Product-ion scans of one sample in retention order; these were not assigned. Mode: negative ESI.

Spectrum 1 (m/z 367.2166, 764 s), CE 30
61.987: 1, 80.964: 1, 91.912: 1, 94.979: 10, 110.052: 1, 145.000: 2, 276.269: 1, 298.994: 4, 349.205: 1, 367.217: 100

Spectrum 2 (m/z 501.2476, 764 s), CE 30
61.987: 89, 64.951: 8, 74.005: 100, 86.023: 35, 116.927: 9, 120.011: 18, 151.983: 35, 304.265: 58, 336.237: 50, 382.241: 9

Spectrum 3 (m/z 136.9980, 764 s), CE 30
65.997: 15, 93.033: 100, 93.044: 24, 94.028: 7, 99.924: 13, 109.003: 89

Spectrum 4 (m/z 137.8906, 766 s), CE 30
65.997: 7, 93.033: 34, 93.044: 7, 94.028: 7, 94.036: 6, 99.924: 9, 109.003: 43, 110.006: 2, 111.019: 4, 137.891: 100

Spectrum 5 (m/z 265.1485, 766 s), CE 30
96.959: 27, 265.148: 100

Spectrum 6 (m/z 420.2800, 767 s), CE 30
61.986: 1, 124.007: 1, 196.968: 1, 420.280: 100

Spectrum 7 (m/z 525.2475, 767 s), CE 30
61.987: 66, 64.951: 14, 74.005: 100, 86.023: 34, 151.984: 44, 328.266: 23, 347.012: 42, 360.237: 31, 461.100: 14, 466.330: 28

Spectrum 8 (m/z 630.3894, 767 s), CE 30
126.018: 47, 127.050: 57, 164.071: 91, 181.061: 13, 226.217: 29, 283.240: 100, 319.178: 29, 337.250: 20, 376.200: 20, 630.388: 85

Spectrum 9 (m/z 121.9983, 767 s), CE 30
61.987: 3, 65.997: 20, 66.033: 8, 94.028: 100, 94.979: 5, 95.012: 22, 95.024: 3, 121.999: 16

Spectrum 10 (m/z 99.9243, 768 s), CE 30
57.033: 5, 59.012: 2, 71.012: 3, 73.028: 4, 99.924: 100

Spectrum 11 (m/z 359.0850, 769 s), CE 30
94.979: 5, 208.976: 12, 210.955: 3, 226.987: 100, 227.987: 9, 244.998: 4, 251.023: 8, 269.035: 84, 270.036: 11, 323.205: 4

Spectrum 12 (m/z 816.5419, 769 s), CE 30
168.042: 5, 255.233: 53, 279.233: 6, 281.249: 7, 293.213: 100, 294.215: 9, 303.234: 5, 307.228: 10

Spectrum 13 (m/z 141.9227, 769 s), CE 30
99.924: 100, 100.924: 7, 109.933: 11, 141.923: 12

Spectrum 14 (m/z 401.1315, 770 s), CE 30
251.023: 9, 269.035: 100, 270.035: 11, 287.046: 5

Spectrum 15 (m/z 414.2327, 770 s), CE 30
124.006: 100, 414.233: 20

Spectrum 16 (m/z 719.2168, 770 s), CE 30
78.957: 87, 116.927: 76, 168.042: 100, 179.892: 82, 180.900: 99, 196.895: 77, 235.917: 55, 236.927: 56, 324.944: 68, 659.516: 91

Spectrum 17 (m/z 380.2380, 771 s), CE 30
275.151: 24, 276.152: 14, 333.230: 100, 334.232: 63, 335.230: 14

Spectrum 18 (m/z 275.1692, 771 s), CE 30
79.956: 100, 89.023: 7, 275.170: 96

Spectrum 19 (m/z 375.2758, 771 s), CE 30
61.987: 73, 88.038: 70, 231.190: 87, 359.010: 100

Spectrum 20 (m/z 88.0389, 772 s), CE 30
59.012: 4, 71.012: 3, 88.039: 100

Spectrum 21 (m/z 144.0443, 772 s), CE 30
74.023: 3, 99.924: 16, 100.075: 3, 100.925: 7, 100.932: 6, 101.923: 18, 115.919: 100, 116.927: 4, 144.044: 41

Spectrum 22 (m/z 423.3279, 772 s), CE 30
61.987: 3, 205.159: 26, 206.163: 2, 423.328: 100

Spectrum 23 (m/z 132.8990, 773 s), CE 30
90.008: 6, 107.035: 7, 115.003: 4, 115.919: 92, 116.920: 7, 132.899: 100

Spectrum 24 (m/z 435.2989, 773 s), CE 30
61.987: 1, 78.958: 8, 103.038: 1, 140.011: 13, 152.995: 3, 196.038: 26, 239.238: 12, 255.234: 1, 375.231: 4, 435.299: 100

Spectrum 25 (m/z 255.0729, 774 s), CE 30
57.033: 42, 121.846: 66, 181.072: 100, 211.206: 70, 219.845: 77, 245.161: 66

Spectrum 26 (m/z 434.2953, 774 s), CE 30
152.995: 2, 434.296: 100

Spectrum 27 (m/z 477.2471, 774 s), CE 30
74.005: 100, 86.023: 33, 120.011: 20, 151.984: 52, 152.995: 16, 280.265: 40, 281.249: 88, 312.238: 47, 324.255: 15, 358.243: 15

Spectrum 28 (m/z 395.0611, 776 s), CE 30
61.987: 100, 292.882: 8, 293.773: 8, 342.796: 8, 348.015: 12, 349.011: 12, 385.695: 9, 389.395: 8

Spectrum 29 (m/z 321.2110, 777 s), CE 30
68.074: 1, 79.956: 3, 115.036: 1, 173.795: 1, 197.118: 1, 198.842: 1, 321.211: 100

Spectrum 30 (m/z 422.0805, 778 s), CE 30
61.987: 100, 205.159: 29

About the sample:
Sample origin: Mus musculus
Instrument: Thermo Q Exactive Orbitrap
Study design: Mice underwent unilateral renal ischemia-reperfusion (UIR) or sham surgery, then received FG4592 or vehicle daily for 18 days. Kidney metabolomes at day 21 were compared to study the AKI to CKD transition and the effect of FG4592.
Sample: material: kidney; strain: C57BL/6; method: negative mode; treatment: sham surgery; time: day 21 after surgery
Project: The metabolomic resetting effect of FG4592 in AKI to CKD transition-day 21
